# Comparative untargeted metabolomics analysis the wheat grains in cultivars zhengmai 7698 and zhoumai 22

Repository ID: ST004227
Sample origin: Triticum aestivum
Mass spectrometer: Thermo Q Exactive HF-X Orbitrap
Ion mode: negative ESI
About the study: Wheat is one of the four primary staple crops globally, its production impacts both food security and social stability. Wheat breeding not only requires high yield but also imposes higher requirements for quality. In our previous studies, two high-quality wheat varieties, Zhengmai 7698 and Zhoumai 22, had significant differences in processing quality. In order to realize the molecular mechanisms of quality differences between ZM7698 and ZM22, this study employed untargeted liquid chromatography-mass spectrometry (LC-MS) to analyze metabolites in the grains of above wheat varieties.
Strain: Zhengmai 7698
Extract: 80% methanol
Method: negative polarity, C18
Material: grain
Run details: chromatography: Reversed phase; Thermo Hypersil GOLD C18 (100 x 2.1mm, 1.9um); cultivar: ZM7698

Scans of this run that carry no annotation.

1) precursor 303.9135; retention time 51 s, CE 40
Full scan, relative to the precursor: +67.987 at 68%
    m/z (Th) Relative [%]
=========================
     62.3914           22
     82.7018           11
     99.9449            9
    147.5104            9
    215.9262          100
    300.9869           24

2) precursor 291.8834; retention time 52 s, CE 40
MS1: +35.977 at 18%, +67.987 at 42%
    m/z (Th) Relative [%]
=========================
     62.3770           30
     82.3395           22
     83.4434           19
     94.8897           22
    217.4828           56
    217.5090          100
    263.8739           22

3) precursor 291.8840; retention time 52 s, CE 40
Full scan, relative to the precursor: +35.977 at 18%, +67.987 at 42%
    m/z (Th) Relative [%]
=========================
     56.9237           69
     65.9381           74
    140.0183           73
    178.2266           66
    216.1534          100

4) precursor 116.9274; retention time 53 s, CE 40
    m/z (Th) Relative [%]
=========================
     64.9557            7
     85.1011            7
     87.0708            8
     99.9255           22
    116.9274          100

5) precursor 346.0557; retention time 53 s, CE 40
    m/z (Th) Relative [%]
=========================
     78.9585          100
     96.9687           29
    115.0147           27
    215.2241           58
    215.2633           28
    300.9860           46
    346.0606           71

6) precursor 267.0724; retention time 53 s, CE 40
    m/z (Th) Relative [%]
=========================
     88.9435           43
     98.9564           49
    137.0390           48
    198.9374           60
    220.8464          100
    221.0168           61

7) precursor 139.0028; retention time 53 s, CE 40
    m/z (Th) Relative [%]
=========================
     62.3497          100
     65.6910           93
     84.8298           81

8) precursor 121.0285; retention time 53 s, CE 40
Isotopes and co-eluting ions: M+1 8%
    m/z (Th) Relative [%]
=========================
     62.3642            5
     73.6816            5
    121.0284          100

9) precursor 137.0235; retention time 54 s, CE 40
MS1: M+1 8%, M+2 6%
    m/z (Th) Relative [%]
=========================
     50.8021           67
     54.7998           69
     62.3887          100
     69.3668           66
     84.9324           70

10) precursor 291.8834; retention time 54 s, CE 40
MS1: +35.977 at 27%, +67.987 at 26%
    m/z (Th) Relative [%]
=========================
     51.7468           34
     76.8214           35
    103.8309           41
    216.1491           67
    221.4854           66
    221.5079          100

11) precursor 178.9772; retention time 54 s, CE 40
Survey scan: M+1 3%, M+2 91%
    m/z (Th) Relative [%]
=========================
     59.0127            2
     90.9970           41
    122.9581            4
    134.9870          100
    150.9533           10
    178.9774           36

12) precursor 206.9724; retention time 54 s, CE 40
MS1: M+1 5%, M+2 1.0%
    m/z (Th) Relative [%]
=========================
     73.0289            5
     75.0021           14
    118.9920           62
    161.0448           16
    162.9591            2
    162.9822          100
    177.0189            2
    192.0452            3
    206.9724           47

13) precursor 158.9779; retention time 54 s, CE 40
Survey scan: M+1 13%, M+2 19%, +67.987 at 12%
    m/z (Th) Relative [%]
=========================
     70.9983            3
     86.9927           11
    102.9876           32
    114.9878            5
    130.9827          100
    158.9772            6

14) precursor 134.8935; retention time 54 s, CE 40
    m/z (Th) Relative [%]
=========================
     57.9338           84
     70.0060           82
    132.8532          100

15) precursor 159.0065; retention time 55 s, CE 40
    m/z (Th) Relative [%]
=========================
     70.9977            6
     86.9927           11
     92.9956            2
    102.9876           30
    114.9876           10
    130.9827          100

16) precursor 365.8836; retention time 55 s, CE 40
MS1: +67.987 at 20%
    m/z (Th) Relative [%]
=========================
    176.8725           56
    214.9698          100
    244.0907           57
    300.9972           88

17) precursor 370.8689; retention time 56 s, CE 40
    m/z (Th) Relative [%]
=========================
    232.1021           22
    239.0173           20
    300.9970           40
    362.0592           20
    370.8686          100

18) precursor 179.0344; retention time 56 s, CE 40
    m/z (Th) Relative [%]
=========================
     90.9970           39
     92.9944            2
    108.0204            2
    122.9581            3
    134.9870          100
    150.9531           11
    179.0348            9

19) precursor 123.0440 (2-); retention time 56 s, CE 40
    m/z (Th) Relative [%]
=========================
     51.5476           35
     51.7376           32
     54.4681           38
     72.9148           32
    219.7449           34
    221.4817           65
    221.5051          100

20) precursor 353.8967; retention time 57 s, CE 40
    m/z (Th) Relative [%]
=========================
     74.0185           40
    181.9003           47
    183.9157           79
    215.0666           51
    215.1220          100
    215.1798           55
    300.9862           65
    320.8545           50

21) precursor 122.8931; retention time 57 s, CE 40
    m/z (Th) Relative [%]
=========================
     62.3906          100
     62.6432           40
     75.3436           39

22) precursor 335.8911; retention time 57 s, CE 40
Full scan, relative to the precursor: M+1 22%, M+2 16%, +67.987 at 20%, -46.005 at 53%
    m/z (Th) Relative [%]
=========================
     93.9984           39
    243.8844           53
    259.8770           47
    261.8927           70
    300.9902          100

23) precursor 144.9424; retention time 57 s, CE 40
    m/z (Th) Relative [%]
=========================
     50.7850           83
     57.1264           85
     63.2066          100
     78.8365           94
    113.6189           98
    115.2573           89

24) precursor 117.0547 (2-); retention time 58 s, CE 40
    m/z (Th) Relative [%]
=========================
     62.3932           17
     64.9860           11
     81.4549           13
     87.8041           12
     91.6757           10
    215.8557          100
    215.8816           26
    234.0092           12

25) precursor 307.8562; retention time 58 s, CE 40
    m/z (Th) Relative [%]
=========================
     87.0080          100
    103.9200           60
    134.1345           43
    179.8205           39
    215.8608           63
    215.8856           44
    302.2983           47

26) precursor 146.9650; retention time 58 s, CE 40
    m/z (Th) Relative [%]
=========================
     52.7156           76
     55.4454           63
     59.4955           66
     61.6853           66
     62.3977          100
     70.7520           70
     80.7737           62
     98.6549           64
    115.6984           65
    130.8943           64
    135.7605           74

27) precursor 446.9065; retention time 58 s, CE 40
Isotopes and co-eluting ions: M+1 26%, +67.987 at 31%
    m/z (Th) Relative [%]
=========================
    111.1424           36
    174.9571          100
    214.0686           46
    214.1197           89
    300.9976           43
    365.6668           39

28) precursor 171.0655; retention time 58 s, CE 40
    m/z (Th) Relative [%]
=========================
     92.9948            2
     96.9406            4
     98.9556           30
     99.0084            7
    102.9566            5
    104.9957            7
    111.0087            2
    112.9849            4
    114.9505           42
    125.8729            2
    126.8800          100
    126.9118            3
    126.9526           17
    126.9953            4
    127.0757            3
    142.9455           43
    142.9922            4
    171.0669            4

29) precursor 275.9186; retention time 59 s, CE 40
    m/z (Th) Relative [%]
=========================
     64.0229           10
    103.9196           14
    181.8987           49
    202.8874           12
    207.9332           16
    216.0997          100
    216.1249           24
    229.8772           24

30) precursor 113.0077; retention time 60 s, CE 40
    m/z (Th) Relative [%]
=========================
     60.5422           71
     68.9947          100
     72.5736           80
     78.8004           81
     89.9966           85
